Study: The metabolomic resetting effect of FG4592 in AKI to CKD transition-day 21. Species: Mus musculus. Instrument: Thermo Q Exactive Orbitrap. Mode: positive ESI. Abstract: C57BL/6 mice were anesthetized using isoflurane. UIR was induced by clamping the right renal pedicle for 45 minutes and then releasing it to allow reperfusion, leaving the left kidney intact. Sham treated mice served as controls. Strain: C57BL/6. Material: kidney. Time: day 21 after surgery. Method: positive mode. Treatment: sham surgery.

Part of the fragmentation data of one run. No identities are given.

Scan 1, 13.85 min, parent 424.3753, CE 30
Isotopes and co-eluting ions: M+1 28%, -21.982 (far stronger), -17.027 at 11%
[184.073, 2]
[424.376, 100]

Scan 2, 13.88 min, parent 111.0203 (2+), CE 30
[55.055, 25]
[69.071, 100]
[87.004, 42]
[88.005, 43]
[88.503, 41]
[96.009, 19]
[97.010, 76]
[98.007, 19]
[106.015, 15]
[115.964, 14]

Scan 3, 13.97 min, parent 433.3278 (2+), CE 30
[123.117, 84]
[184.133, 30]
[202.107, 96]
[216.123, 55]
[311.294, 83]
[326.268, 88]
[326.770, 36]
[341.242, 22]
[368.352, 100]
[369.354, 24]

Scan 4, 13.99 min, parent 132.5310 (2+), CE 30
[86.097, 62]
[88.005, 51]
[89.002, 39]
[97.010, 100]
[98.007, 77]
[99.512, 53]
[100.510, 48]
[106.015, 15]
[108.518, 31]
[109.515, 27]

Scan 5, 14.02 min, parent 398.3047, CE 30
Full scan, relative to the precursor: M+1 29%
[77.064, 49]
[81.071, 61]
[91.055, 81]
[121.101, 59]
[123.116, 72]
[161.133, 78]
[184.074, 100]

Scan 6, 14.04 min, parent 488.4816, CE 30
[59.958, 85]
[72.973, 90]
[102.994, 83]
[149.019, 79]
[193.958, 100]
[340.007, 99]
[403.715, 98]

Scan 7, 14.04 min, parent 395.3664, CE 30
[56.103, 93]
[73.638, 87]
[121.131, 100]

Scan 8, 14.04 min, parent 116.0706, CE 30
[50.606, 86]
[54.143, 100]
[77.765, 99]
[78.807, 85]

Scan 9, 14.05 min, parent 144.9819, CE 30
[50.906, 46]
[65.717, 47]
[70.052, 50]
[90.727, 58]
[92.672, 100]
[117.503, 80]

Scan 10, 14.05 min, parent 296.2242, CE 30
[55.907, 71]
[92.675, 99]
[228.750, 100]

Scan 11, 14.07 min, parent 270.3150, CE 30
[88.146, 81]
[92.218, 85]
[92.489, 100]
[135.435, 82]
[139.704, 94]
[147.369, 88]
[161.385, 85]
[162.016, 84]
[202.075, 95]

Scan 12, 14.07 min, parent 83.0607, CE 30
[77.814, 100]
